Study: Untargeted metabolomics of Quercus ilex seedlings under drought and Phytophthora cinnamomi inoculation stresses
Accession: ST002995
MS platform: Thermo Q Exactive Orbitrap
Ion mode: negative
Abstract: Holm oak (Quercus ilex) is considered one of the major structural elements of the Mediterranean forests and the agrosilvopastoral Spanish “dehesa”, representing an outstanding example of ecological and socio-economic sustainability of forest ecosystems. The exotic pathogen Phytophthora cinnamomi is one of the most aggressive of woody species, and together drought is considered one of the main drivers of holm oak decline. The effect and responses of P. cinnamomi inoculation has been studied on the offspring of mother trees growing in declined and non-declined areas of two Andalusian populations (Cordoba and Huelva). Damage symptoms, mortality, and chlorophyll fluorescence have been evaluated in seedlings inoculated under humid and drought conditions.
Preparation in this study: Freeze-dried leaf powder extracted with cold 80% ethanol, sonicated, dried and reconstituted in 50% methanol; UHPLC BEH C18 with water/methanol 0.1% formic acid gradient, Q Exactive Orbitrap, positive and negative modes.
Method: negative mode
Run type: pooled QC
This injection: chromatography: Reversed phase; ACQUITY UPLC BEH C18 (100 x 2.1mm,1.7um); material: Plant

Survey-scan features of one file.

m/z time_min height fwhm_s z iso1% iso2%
601.2134 5.05 1.6e6 3 1 33 -
448.1817 5.05 1.4e6 3 - - -
171.0661 5.05 1.4e6 3 - - -
551.1509 5.05 9.0e5 3 - - -
555.2073 5.05 8.8e5 5 - - -
517.1374 5.05 7.6e5 3 - - -
293.1005 5.05 6.9e5 3 - - -
127.0763 5.05 6.5e5 3 - - -
389.1447 5.05 6.0e5 4 - - -
519.2050 5.05 5.6e5 3 - - -
497.1694 5.05 5.4e5 3 - - -
319.0931 5.05 5.1e5 3 - - -
433.1136 5.06 4.1e6 3 - - -
485.1874 5.06 1.0e6 4 - - -
451.1033 5.06 8.8e5 3 - - -
479.1189 5.06 6.3e5 4 - - -
409.1503 5.06 6.0e5 3 - - -
583.2034 5.06 6.0e5 2 - - -
689.1268 5.06 5.1e5 3 - - -
323.0898 5.06 5.0e5 3 - - -
529.1532 5.08 4.2e6 3 1 21 -
513.1374 5.08 2.6e6 4 - - -
112.9816 5.08 2.5e6 16 - - -
393.1763 5.08 2.2e6 14 - - -
493.1348 5.08 1.7e6 7 1 25 -
453.1011 5.08 1.6e6 3 - - -
451.1375 5.08 1.5e6 3 - - -
483.0909 5.08 1.1e6 3 - - -
495.1506 5.08 8.9e5 3 - - -
607.1274 5.08 7.0e5 2 1 26 -
561.1396 5.08 7.0e5 2 - - -
677.0595 5.08 5.3e5 3 - - -
415.1604 5.08 5.3e5 9 - - -
112.4181 5.08 4.9e5 5 - - -
444.1298 5.08 4.8e5 4 - - -
389.1238 5.09 4.6e6 3 1 23 -
487.1009 5.09 3.9e6 3 1 19 -
495.2081 5.09 2.4e6 3 1 27 -
425.1007 5.09 2.0e6 3 - - -
227.0708 5.09 1.8e6 3 - - -
563.2339 5.09 1.5e6 3 - - -
470.9864 5.09 1.1e6 3 - - -
585.2182 5.09 9.7e5 4 - - -
553.1921 5.09 9.7e5 3 1 29 -
445.1346 5.09 8.3e5 5 - - -
472.9831 5.09 7.0e5 2 - - -
423.1878 5.09 7.0e5 3 - - -
631.2223 5.09 6.6e5 3 - - -
134.8945 5.09 5.2e5 25 - - -
627.2289 5.10 2.9e6 3 1 32 -
401.1812 5.10 2.1e6 3 - - -
465.1034 5.10 1.7e6 3 1 23 -
581.2230 5.10 1.4e6 3 - - -
201.1131 5.10 1.1e6 5 - - -
625.1405 5.10 9.5e5 4 1 34 -
356.9934 5.10 8.4e5 3 - - -
182.0820 5.10 8.1e5 3 - - -
113.5545 5.10 4.7e5 6 - - -
285.1341 5.10 4.6e5 5 - - -
112.4205 5.10 4.6e5 6 - - -
337.0926 5.12 2.0e6 3 - - -
503.2108 5.12 1.8e6 3 - - -
537.1972 5.12 1.5e6 3 1 28 -
487.1948 5.12 9.8e5 2 - - -
630.0371 5.12 8.5e5 4 2 73 -
668.0349 5.12 7.4e5 3 2 74 -
217.1079 5.12 6.9e5 3 - - -
449.1086 5.12 6.0e5 3 - - -
195.0660 5.12 5.7e5 3 - - -
417.0436 5.13 4.2e6 4 1 20 -
521.1768 5.13 2.9e6 4 1 24 -
477.0679 5.13 1.6e6 3 - - -
317.1027 5.13 9.3e5 3 - - -
267.0848 5.13 9.0e5 4 - - -
233.0428 5.13 7.5e5 3 - - -
417.1399 5.13 6.4e5 4 - - -
481.0983 5.13 4.5e5 3 - - -
497.1298 5.14 4.5e6 3 1 24 -
441.0823 5.14 3.5e6 3 1 25 -
169.0141 5.14 2.3e6 228 - - -
611.1225 5.14 1.4e6 2 - - -
451.1241 5.14 1.2e6 3 - - -
555.0747 5.14 9.8e5 3 - - -
463.1468 5.14 8.9e5 3 - - -
565.1172 5.14 8.7e5 3 - - -
307.1031 5.14 6.1e5 3 - - -
301.0354 5.14 5.9e5 3 - - -
553.2131 5.16 3.1e6 3 1 27 -
403.1605 5.16 2.4e6 3 1 16 -
231.0272 5.16 1.2e6 3 - - -
216.9282 5.16 1.0e6 37 - - -
621.2006 5.16 8.5e5 3 - - -
535.2026 5.16 8.1e5 3 - - -
445.1689 5.16 7.1e5 4 - - -
329.0663 5.16 6.6e5 3 - - -
443.0594 5.16 5.3e5 3 - - -
605.1850 5.16 4.6e5 3 - - -
525.1607 5.16 4.4e5 9 - - -
357.0612 5.17 3.6e6 4 1 18 -
259.1660 5.17 1.9e6 3 - - -
471.0541 5.17 1.6e6 4 1 21 -
130.9440 5.17 1.5e6 22 - - -
403.0665 5.17 1.3e6 4 - - -
119.0500 5.17 1.1e6 4 - - -
371.1343 5.17 9.1e5 4 - - -
170.9853 5.17 6.6e5 3 - - -
387.1290 5.17 4.6e5 3 - - -
569.1869 5.17 4.4e5 4 - - -
413.1449 5.18 3.1e6 4 1 20 -
441.1610 5.18 2.9e6 3 1 20 -
391.1606 5.18 1.8e6 4 1 17 -
271.1161 5.18 1.2e6 3 - - -
301.1054 5.18 7.1e5 3 - - -
567.2076 5.18 6.7e5 4 - - -
597.2185 5.18 5.9e5 3 - - -
112.9929 5.18 5.6e5 8 - - -
355.0455 5.18 5.4e5 3 - - -
527.1378 5.18 5.1e5 5 - - -
305.1140 5.18 5.0e5 3 - - -
479.2132 5.18 4.9e5 3 - - -
477.1036 5.20 1.3e6 3 - - -
447.1506 5.20 1.3e6 3 - - -
273.0978 5.20 1.1e6 9 1 14 -
549.1718 5.20 1.0e6 3 - - -
305.1602 5.20 1.0e6 3 - - -
138.0195 5.20 9.1e5 4 - - -
617.1127 5.20 8.2e5 3 - - -
505.0963 5.20 7.9e5 3 - - -
391.1031 5.20 7.1e5 7 - - -
309.0744 5.20 6.5e5 7 - - -
359.1343 5.20 4.7e5 5 - - -
361.1401 5.21 1.2e6 3 - - -
495.1506 5.21 1.2e6 4 1 23 47
269.1004 5.21 7.8e5 3 - - -
115.0034 5.21 6.6e5 12 - - -
327.1082 5.21 6.6e5 3 - - -
299.0898 5.21 5.0e5 3 - - -
371.0745 5.21 4.8e5 10 - - -
415.1243 5.23 4.2e6 3 1 23 -
393.1554 5.23 2.8e6 5 1 22 -
449.1085 5.23 1.4e6 3 - - -
289.0829 5.23 1.3e6 3 - - -
387.0597 5.23 1.2e6 3 - - -
465.1763 5.23 1.0e6 3 - - -
357.0703 5.23 7.9e5 3 - - -
579.1923 5.23 6.8e5 3 - - -
363.1658 5.23 6.7e5 6 - - -
459.1495 5.23 4.4e5 7 - - -
481.1348 5.24 1.5e6 4 1 20 -
601.2132 5.24 8.5e5 4 1 37 -
585.2182 5.24 7.1e5 5 1 24 -
577.0598 5.24 6.9e5 4 - - -
193.0504 5.24 6.6e5 4 - - -
593.0757 5.24 6.3e5 4 - - -
495.1873 5.24 5.5e5 3 - - -
561.1394 5.24 5.2e5 3 - - -
723.1711 5.24 4.5e5 3 - - -
591.1325 5.25 4.2e6 2 - - -
387.1657 5.25 3.2e6 3 1 19 -
423.1787 5.25 2.4e6 3 - - -
589.1683 5.25 1.5e6 3 - - -
547.0701 5.25 1.2e6 4 1 21 -
605.1857 5.25 1.2e6 3 - - -
491.1922 5.25 1.0e6 2 - - -
363.1295 5.25 9.7e5 3 - - -
559.1795 5.25 8.3e5 3 - - -
469.0513 5.25 8.0e5 3 2 40 -
315.0719 5.25 7.8e5 3 - - -
521.1772 5.27 4.4e6 4 1 27 -
407.1345 5.27 1.0e6 3 - - -
511.2394 5.27 8.4e5 9 - - -
575.1168 5.27 7.9e5 3 - - -
547.1565 5.27 7.1e5 4 - - -
211.0610 5.27 6.7e5 4 - - -
545.1269 5.27 6.2e5 3 - - -
379.1971 5.27 5.4e5 3 - - -
433.1135 5.28 4.3e6 9 1 26 -
321.1104 5.28 3.5e6 3 - - -
78.9589 5.28 2.5e6 16 - - -
401.1813 5.28 2.3e6 3 - - -
117.9286 5.28 2.1e6 84 1 8 -
414.0615 5.28 1.3e6 4 - - -
409.1350 5.28 1.3e6 4 - - -
449.2026 5.28 5.4e5 10 - - -
495.2080 5.28 4.4e5 4 - - -
461.1663 5.29 4.3e6 3 1 21 -
235.0222 5.29 1.5e6 3 - - -
537.1593 5.29 1.4e6 5 1 24 -
507.2079 5.29 1.2e6 6 1 30 -
521.2017 5.29 1.1e6 3 - - -
421.1625 5.29 8.0e5 8 - - -
475.1587 5.29 7.7e5 4 - - -
123.0450 5.29 7.4e5 4 - - -
497.2029 5.29 6.3e5 3 - - -
449.0725 5.29 5.4e5 3 - - -
517.1916 5.29 5.4e5 5 - - -
91.4603 5.29 5.2e5 4 - - -
551.2124 5.31 2.1e6 3 1 30 -
553.1743 5.31 2.0e6 4 1 23 -
433.1715 5.31 7.1e5 6 - - -
499.1795 5.32 3.0e6 9 1 25 -
112.9814 5.32 2.7e6 30 - - -
287.0535 5.32 2.0e6 3 - - -
641.1354 5.32 1.9e6 4 - - -
129.0556 5.32 1.9e6 3 - - -
309.0354 5.32 1.9e6 3 - - -
449.1086 5.32 1.3e6 3 - - -
325.0512 5.32 1.2e6 3 - - -
401.1432 5.32 8.6e5 3 - - -
879.2139 5.32 8.1e5 3 - - -
319.0344 5.32 5.7e5 3 - - -
627.2289 5.32 4.7e5 6 - - -
373.0536 5.33 4.2e6 3 - - -
377.1813 5.33 4.2e6 7 1 20 -
453.1013 5.33 2.0e6 4 - - -
427.1817 5.33 1.6e6 3 - - -
483.0908 5.33 1.4e6 2 - - -
555.2074 5.33 9.5e5 4 1 24 -
477.1131 5.33 7.8e5 3 - - -
403.1606 5.33 7.6e5 6 - - -
463.1715 5.33 6.1e5 5 - - -
457.1116 5.33 5.5e5 3 - - -
505.1926 5.35 4.0e6 4 1 23 -
377.1238 5.35 2.3e6 4 1 18 -
435.2235 5.35 1.7e6 3 - - -
493.1925 5.35 1.5e6 5 1 27 -
261.1340 5.35 1.3e6 4 - - -
227.1287 5.35 9.6e5 3 - - -
435.1653 5.35 8.3e5 3 - - -
543.1270 5.35 7.9e5 3 - - -
389.1239 5.35 7.9e5 3 - - -
651.1906 5.35 7.5e5 4 - - -
503.1177 5.35 5.6e5 4 - - -
479.1190 5.35 5.5e5 3 - - -
427.1371 5.35 5.2e5 3 - - -
433.1136 5.36 3.9e6 3 1 27 -
305.1140 5.36 2.2e6 3 - - -
421.1137 5.36 2.0e6 4 1 20 -
467.1667 5.36 1.1e6 3 - - -
435.1298 5.36 8.0e5 3 - - -
241.8919 5.36 7.1e5 16 - - -
539.2133 5.36 7.1e5 3 - - -
271.1161 5.36 6.7e5 3 - - -
605.1274 5.36 5.5e5 3 - - -
535.1063 5.38 2.7e6 3 1 23 -
417.0436 5.38 8.9e5 3 - - -
467.1187 5.38 7.0e5 4 - - -
675.2074 5.38 6.5e5 3 - - -
303.0507 5.38 5.7e5 3 - - -
649.1900 5.39 2.2e6 3 - - -
483.1616 5.39 2.0e6 4 1 21 -
619.2005 5.39 1.9e6 3 - - -
665.2062 5.39 1.8e6 3 - - -
507.1686 5.39 1.6e6 3 - - -
645.2394 5.39 1.5e6 4 1 31 -
201.1131 5.39 1.4e6 5 - - -
423.1780 5.39 8.5e5 3 - - -
455.1769 5.39 7.8e5 4 - - -
491.1538 5.39 7.4e5 3 - - -
444.0932 5.39 5.1e5 2 - - -
549.1723 5.40 4.5e6 3 - - -
399.1292 5.40 3.5e6 3 - - -
637.0805 5.40 3.1e6 4 1 28 -
713.0753 5.40 2.5e6 4 1 32 -
613.0829 5.40 2.2e6 4 1 35 -
567.2081 5.40 2.2e6 4 1 30 -
651.0754 5.40 1.5e6 3 1 17 29
587.1398 5.40 1.2e6 3 - - -
415.0878 5.40 1.0e6 3 - - -
683.0858 5.40 8.1e5 7 - - -
505.1563 5.40 7.5e5 4 - - -
553.1743 5.40 7.1e5 5 - - -
679.2616 5.40 5.0e5 6 - - -
633.2161 5.42 3.4e6 3 1 32 -
663.2055 5.42 2.8e6 2 - - -
679.2211 5.42 2.6e6 3 - - -
479.1553 5.42 1.2e6 3 1 29 -
521.2024 5.42 9.3e5 4 1 31 -
200.1291 5.42 9.0e5 3 - - -
593.1484 5.42 7.9e5 3 - - -
499.2013 5.42 7.7e5 4 - - -
625.1402 5.42 5.5e5 3 - - -
575.1748 5.42 4.8e5 7 - - -
443.1533 5.43 3.4e6 3 1 19 -
451.1033 5.43 3.3e6 4 1 27 -
577.2109 5.43 3.0e6 4 1 25 -
265.0750 5.43 1.6e6 3 - - -
603.2289 5.43 1.1e6 4 - - -
398.0877 5.43 1.1e6 4 1 30 -
345.1340 5.43 1.1e6 3 - - -
489.1246 5.43 8.7e5 3 - - -
463.2169 5.43 7.3e5 4 - - -
561.1958 5.43 6.7e5 4 - - -
315.1235 5.43 6.6e5 3 - - -
195.0662 5.44 2.0e6 3 - - -
445.1693 5.44 1.4e6 4 - - -
317.1237 5.44 9.8e5 4 - - -
397.1713 5.44 5.0e5 4 - - -
463.1822 5.46 4.6e6 3 1 21 -
273.0767 5.46 3.2e6 3 1 16 -
137.0242 5.46 2.9e6 5 1 7 -
387.0694 5.46 2.9e6 3 - - -
247.0643 5.46 2.2e6 3 - - -
451.1243 5.46 1.5e6 5 1 22 -
319.0819 5.46 1.2e6 3 - - -
523.1822 5.46 7.8e5 6 - - -
112.4190 5.46 6.7e5 6 - - -
166.9936 5.46 5.8e5 8 - - -
154.9735 5.46 5.3e5 8 - - -
241.1079 5.46 5.0e5 4 - - -
197.9631 5.46 4.5e5 4 - - -
449.0722 5.47 4.9e6 3 - - -
441.0823 5.47 2.4e6 4 - - -
235.9258 5.47 2.2e6 151 - - -
495.1871 5.47 2.2e6 3 1 28 -
249.0225 5.47 2.1e6 3 - - -
511.2396 5.47 1.8e6 4 1 26 -
487.1453 5.47 1.4e6 4 1 24 -
359.1243 5.47 1.2e6 3 - - -
363.0151 5.47 1.2e6 3 - - -
591.1899 5.47 1.1e6 7 1 19 -
481.1348 5.47 1.1e6 5 1 25 -
199.0974 5.47 8.4e5 4 - - -
113.5558 5.47 7.1e5 10 - - -
449.1810 5.47 6.2e5 3 - - -
379.1969 5.49 3.3e6 3 1 16 -
487.1814 5.49 1.5e6 2 1 24 -
491.1666 5.49 1.2e6 3 - - -
509.1656 5.49 1.1e6 5 - - -
450.1401 5.49 6.1e5 3 - - -
481.0985 5.49 5.7e5 3 - - -
723.1703 5.49 5.0e5 3 - - -
501.0285 5.50 2.7e6 5 1 26 -
173.0817 5.50 2.7e6 4 - - -
431.0250 5.50 1.7e6 3 - - -
449.0359 5.50 1.4e6 4 - - -
660.2081 5.50 1.2e6 4 - - -
261.1339 5.50 1.1e6 3 - - -
463.0514 5.50 8.2e5 3 - - -
532.9658 5.50 7.8e5 3 - - -
495.0778 5.50 5.9e5 3 - - -
552.9997 5.50 5.3e5 4 - - -
299.9893 5.50 5.2e5 3 - - -
194.9056 5.50 4.8e5 6 - - -
144.9232 5.51 1.8e6 86 - - -
843.2861 5.51 1.7e6 4 1 44 -
605.2058 5.51 1.1e6 7 1 31 -
134.8945 5.51 9.9e5 6 - - -
541.2076 5.51 9.6e5 4 1 37 -
627.2283 5.51 9.6e5 3 - - -
481.0620 5.51 9.1e5 3 - - -
403.1604 5.51 8.8e5 4 - - -
175.0973 5.51 8.6e5 4 - - -
589.1904 5.51 8.3e5 4 1 27 -
126.9049 5.51 7.0e5 55 - - -
132.9233 5.51 6.3e5 5 - - -
555.2290 5.51 5.1e5 4 - - -
491.2130 5.51 4.7e5 6 1 25 -
443.1319 5.53 4.5e6 3 1 17 5
431.1918 5.53 4.1e6 4 1 22 -
617.1328 5.53 3.7e6 4 - - -
381.1317 5.53 2.9e6 3 1 17 32
487.3054 5.53 2.3e6 4 - - -
583.2797 5.53 1.2e6 2 - - -
183.1022 5.53 1.0e6 4 - - -
408.1505 5.53 9.2e5 3 - - -
569.2642 5.53 8.5e5 3 - - -
515.1740 5.53 7.5e5 3 - - -
549.3057 5.53 7.4e5 3 - - -
279.1235 5.53 7.3e5 3 - - -
427.1604 5.53 5.9e5 5 - - -
541.1345 5.54 4.1e6 3 1 32 -
593.2058 5.54 3.2e6 7 1 27 16
577.1899 5.54 2.5e6 7 1 23 -
537.1972 5.54 2.3e6 3 1 31 -
463.0862 5.54 1.7e6 3 - - -
565.3213 5.54 1.3e6 4 - - -
505.1924 5.54 8.6e5 5 - - -
367.1522 5.54 8.0e5 3 - - -
509.2021 5.54 5.8e5 3 - - -
447.1873 5.54 5.6e5 6 - - -
491.1920 5.54 5.0e5 3 - - -
555.2079 5.54 4.8e5 3 - - -
559.2180 5.55 1.4e6 7 1 34 -
360.1378 5.55 9.5e5 4 - - -
427.1219 5.55 6.6e5 4 - - -
582.4231 5.55 5.3e5 3 - - -
473.1273 5.55 4.6e5 3 - - -
581.2233 5.57 3.6e6 8 1 26 9
477.1974 5.57 2.6e6 4 1 22 -
485.1881 5.57 2.6e6 4 1 23 -
565.2283 5.57 2.3e6 2 - - -
307.1395 5.57 2.3e6 6 1 14 -
611.2338 5.57 1.7e6 2 - - -
563.1949 5.57 1.1e6 6 1 25 -
465.1976 5.57 7.4e5 6 - - -
547.1794 5.57 6.2e5 6 - - -
507.1690 5.58 3.5e6 3 1 22 -
471.1868 5.58 2.8e6 3 1 22 -
491.1534 5.58 1.7e6 4 1 18 -
